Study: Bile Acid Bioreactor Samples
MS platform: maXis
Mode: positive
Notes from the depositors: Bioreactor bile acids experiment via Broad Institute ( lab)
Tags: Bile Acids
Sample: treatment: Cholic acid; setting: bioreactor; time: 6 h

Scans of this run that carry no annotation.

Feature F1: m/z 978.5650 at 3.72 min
155.084, 9; 229.155, 26; 230.121, 8; 244.129, 13; 302.146, 10; 326.206, 100; 327.215, 16; 341.183, 17
374.177, 9; 415.219, 13; 453.243, 29; 523.253, 11; 530.299, 31; 539.284, 13; 625.377, 8; 627.357, 10
635.348, 15; 636.330, 23; 650.268, 21; 651.277, 12; 653.362, 66; 654.362, 36; 750.412, 9; 778.434, 16
861.409, 12; 975.479, 29; 976.461, 10; 978.556, 44

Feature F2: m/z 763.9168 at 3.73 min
173.132, 13; 213.119, 11; 215.138, 100; 216.142, 21; 229.156, 45; 230.113, 35; 244.130, 18; 314.165, 10
316.191, 17; 340.159, 17; 341.181, 17; 345.186, 23; 453.241, 27; 472.248, 10; 496.269, 10; 530.301, 27
531.299, 17; 540.294, 11; 545.300, 13; 589.311, 10; 590.316, 12; 635.355, 16; 636.338, 12; 638.346, 14
653.362, 68; 654.357, 18; 760.418, 18; 761.429, 18

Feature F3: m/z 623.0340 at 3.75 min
217.133, 10; 229.155, 8; 245.128, 16; 263.138, 6; 331.954, 4; 351.962, 3; 360.191, 18; 361.194, 3
383.229, 23; 393.971, 9; 413.976, 6; 415.971, 7; 455.987, 9; 457.985, 3; 475.992, 11; 477.989, 21
540.006, 53; 541.008, 7; 558.016, 18; 623.031, 100

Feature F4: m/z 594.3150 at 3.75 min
86.097, 4; 133.057, 4; 148.057, 4; 157.095, 5; 173.093, 4; 199.105, 7; 214.119, 4; 215.137, 16
217.131, 5; 228.132, 8; 229.153, 15; 230.117, 8; 235.144, 4; 244.130, 13; 245.113, 100; 246.117, 11
270.175, 4; 315.139, 4; 317.142, 9; 318.132, 9; 325.180, 4; 326.217, 5; 337.223, 6; 342.184, 9
343.181, 5; 455.261, 7; 583.316, 8; 592.313, 4

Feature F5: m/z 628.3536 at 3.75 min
127.086, 4; 155.080, 20; 183.148, 9; 197.129, 4; 215.138, 3; 217.134, 13; 229.155, 100; 230.113, 10
230.156, 16; 244.134, 4; 245.129, 21; 246.130, 5; 252.134, 6; 256.138, 3; 268.159, 4; 270.142, 5
286.176, 44; 287.180, 6; 337.221, 6; 365.217, 6; 383.228, 80; 384.231, 21; 530.307, 5; 628.361, 6

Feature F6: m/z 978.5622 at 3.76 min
186.125, 10; 213.123, 13; 229.151, 25; 302.165, 8; 326.208, 100; 327.214, 16; 342.201, 8; 346.185, 7
374.176, 10; 453.244, 7; 489.250, 7; 509.195, 9; 522.275, 11; 541.271, 8; 635.355, 13; 636.343, 15
650.280, 27; 651.278, 13; 653.367, 49; 654.358, 17; 655.359, 7; 709.404, 8; 751.402, 8; 778.447, 16
936.504, 7; 975.466, 18; 976.504, 16; 978.568, 23

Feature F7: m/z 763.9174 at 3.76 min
148.059, 13; 201.125, 10; 212.109, 8; 213.122, 14; 215.140, 100; 217.133, 19; 230.123, 13; 244.129, 21
245.126, 9; 314.176, 7; 316.185, 9; 326.205, 8; 340.161, 12; 344.177, 10; 357.208, 20; 358.217, 14
376.186, 11; 453.234, 9; 454.231, 8; 488.242, 8; 489.280, 9; 530.293, 11; 546.292, 8; 553.332, 15
636.344, 9; 638.353, 8; 653.360, 26; 654.368, 8

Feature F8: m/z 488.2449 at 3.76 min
116.071, 24; 126.056, 7; 134.069, 14; 147.076, 5; 173.127, 33; 183.152, 7; 201.130, 9; 213.126, 8
217.131, 6; 226.119, 16; 227.120, 13; 229.155, 100; 230.160, 5; 233.098, 5; 241.152, 6; 247.151, 10
257.128, 5; 275.149, 14; 312.168, 5; 313.170, 5; 326.207, 74; 327.211, 11; 340.162, 37; 341.161, 6
399.210, 5; 425.260, 6; 437.215, 5; 453.243, 21

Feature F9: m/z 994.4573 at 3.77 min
233.127, 8; 244.130, 4; 261.124, 33; 262.126, 5; 359.118, 5; 376.187, 100; 377.188, 24; 378.196, 6
471.152, 5; 489.273, 14; 490.266, 5; 505.203, 13; 506.197, 9; 507.194, 5; 573.263, 6; 591.284, 11
592.280, 5; 601.261, 9; 602.250, 5; 618.289, 16; 619.272, 52; 620.276, 18; 621.292, 4; 716.329, 6
878.408, 4; 879.394, 12; 880.388, 5; 994.458, 26

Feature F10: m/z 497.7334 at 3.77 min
116.071, 100; 117.073, 9; 120.079, 14; 133.062, 8; 136.076, 49; 173.131, 9; 185.057, 15; 213.120, 15
215.138, 25; 217.118, 13; 226.117, 9; 229.152, 19; 230.076, 18; 231.066, 8; 233.128, 42; 234.126, 11
235.108, 14; 244.091, 22; 248.091, 13; 261.123, 23; 261.159, 14; 358.133, 22; 359.128, 12; 376.180, 8
427.175, 14; 443.151, 14; 478.200, 9; 488.179, 13

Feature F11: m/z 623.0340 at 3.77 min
217.133, 5; 229.154, 5; 245.128, 5; 263.141, 4; 331.951, 5; 351.961, 7; 383.229, 4; 393.971, 13
413.980, 8; 415.971, 9; 455.989, 13; 457.979, 5; 475.992, 15; 477.988, 28; 478.989, 6; 540.007, 78
541.009, 9; 558.016, 29; 623.032, 100

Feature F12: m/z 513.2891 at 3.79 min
120.081, 3; 171.149, 21; 199.144, 10; 217.133, 5; 227.103, 5; 245.113, 100; 246.117, 11; 342.182, 14
358.213, 5; 427.270, 7; 455.265, 22; 456.268, 5; 472.292, 10; 486.269, 6
